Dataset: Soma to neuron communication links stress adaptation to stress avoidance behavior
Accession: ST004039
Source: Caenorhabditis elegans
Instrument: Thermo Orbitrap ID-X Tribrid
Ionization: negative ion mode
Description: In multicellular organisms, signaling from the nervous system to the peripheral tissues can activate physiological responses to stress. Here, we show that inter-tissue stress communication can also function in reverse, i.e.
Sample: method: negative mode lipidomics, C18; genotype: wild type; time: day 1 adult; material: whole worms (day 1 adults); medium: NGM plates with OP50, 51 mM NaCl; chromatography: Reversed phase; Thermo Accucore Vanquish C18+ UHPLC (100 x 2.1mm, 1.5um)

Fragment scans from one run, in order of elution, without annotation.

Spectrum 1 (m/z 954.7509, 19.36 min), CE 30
802.3063 144
700.5272 135
393.7140 126
282.2543 226
281.2485 999
267.2329 987
255.2337 213
253.2179 362
241.2172 305
106.0255 126

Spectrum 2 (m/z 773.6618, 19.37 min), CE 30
441.2420 60
439.2289 76
306.2522 178
305.2488 999
304.2368 162
303.2332 978
152.9959 244

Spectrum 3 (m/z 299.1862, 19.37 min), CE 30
255.1995 220
217.0034 999
87.0089 296
59.0140 834

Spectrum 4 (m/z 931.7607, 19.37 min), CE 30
507.9268 999
466.0515 900
119.0471 846

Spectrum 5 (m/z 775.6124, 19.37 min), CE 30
768.5743 157
728.2141 164
716.5864 236
715.5918 999
529.3705 149
306.2532 406
305.2474 517
304.2370 388
303.2335 268
288.7070 132
205.8871 135
152.9965 153

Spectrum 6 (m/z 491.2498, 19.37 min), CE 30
369.4228 608
235.8904 550
112.9869 618
59.0139 999

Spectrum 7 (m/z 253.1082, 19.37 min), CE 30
209.1551 999
171.1016 243
79.0657 209
56.0869 218

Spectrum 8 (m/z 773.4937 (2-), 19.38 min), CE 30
441.2417 123
439.2244 105
306.2519 229
305.2484 999
305.2034 42
304.2355 200
303.2330 986
303.1892 53
152.9959 185

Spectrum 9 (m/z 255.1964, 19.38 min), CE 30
255.2588 19
255.2327 999
255.1984 64

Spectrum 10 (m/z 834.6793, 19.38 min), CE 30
699.3655 68
363.7255 67
141.0168 999
99.9724 59

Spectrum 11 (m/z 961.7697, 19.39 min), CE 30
567.9448 822
473.6941 819
351.1496 729
305.2495 999

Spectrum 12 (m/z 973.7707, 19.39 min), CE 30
490.1124 961
354.7145 957
338.6878 996
229.1095 999

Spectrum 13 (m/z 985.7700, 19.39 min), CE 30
342.0176 871
243.0148 866
220.7776 902
187.0541 999

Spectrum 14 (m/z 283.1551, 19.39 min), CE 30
201.0262 999

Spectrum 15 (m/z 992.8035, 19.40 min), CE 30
992.7900 834
950.4070 68
646.6479 66
282.2492 97
281.2486 770
279.2328 454
277.2174 999
269.2488 349
184.8823 71
143.0392 67

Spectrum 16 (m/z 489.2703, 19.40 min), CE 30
141.0298 352
87.0091 438
74.0395 335
59.0138 999

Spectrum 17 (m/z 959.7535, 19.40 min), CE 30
232.2068 852
176.5201 797
143.8837 882
134.7882 942
111.9881 911
104.2130 999

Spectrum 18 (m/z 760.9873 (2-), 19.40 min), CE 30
725.6941 196
724.6840 211
306.2551 258
305.2484 555
303.2321 999
303.1961 200
279.2326 354
263.3358 150
250.7886 185
168.7556 165
152.9955 202

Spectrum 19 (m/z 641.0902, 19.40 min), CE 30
431.4257 661
283.1604 631
241.2000 690
146.9066 619
94.9973 999

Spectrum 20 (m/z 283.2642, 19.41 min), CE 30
283.3467 8
283.2643 999
283.1975 11

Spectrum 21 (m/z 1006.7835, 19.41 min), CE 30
282.2518 171
281.2484 458
280.2360 415
279.2329 999

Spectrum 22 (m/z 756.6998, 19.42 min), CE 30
697.8599 185
696.6732 999
453.4525 267
351.2740 202
281.2494 337
112.0049 186

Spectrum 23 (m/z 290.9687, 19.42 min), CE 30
193.8636 48
136.9440 41
127.0015 54
61.9882 999
59.0139 120

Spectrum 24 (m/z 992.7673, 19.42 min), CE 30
726.0413 102
546.4838 119
281.2487 706
279.2344 230
277.2170 999
269.2501 276
115.9691 103

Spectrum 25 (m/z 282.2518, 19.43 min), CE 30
282.2522 999
209.9388 54
134.0661 60
124.0531 59
59.0140 70

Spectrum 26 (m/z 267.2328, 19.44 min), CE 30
267.2328 999
85.9811 56

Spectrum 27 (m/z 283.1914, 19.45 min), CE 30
283.3471 8
283.2643 999
283.1973 11

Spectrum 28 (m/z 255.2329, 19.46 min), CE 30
255.2328 999
173.0452 7

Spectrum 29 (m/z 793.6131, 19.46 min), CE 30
793.6122 367
779.5988 269
778.5987 136
764.5784 62
763.5679 127
301.1459 88
248.1373 50
248.1053 999
233.0821 784
218.0596 61
195.0666 44
141.0173 55

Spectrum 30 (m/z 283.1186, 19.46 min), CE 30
283.2643 999
283.1974 11
282.2513 13
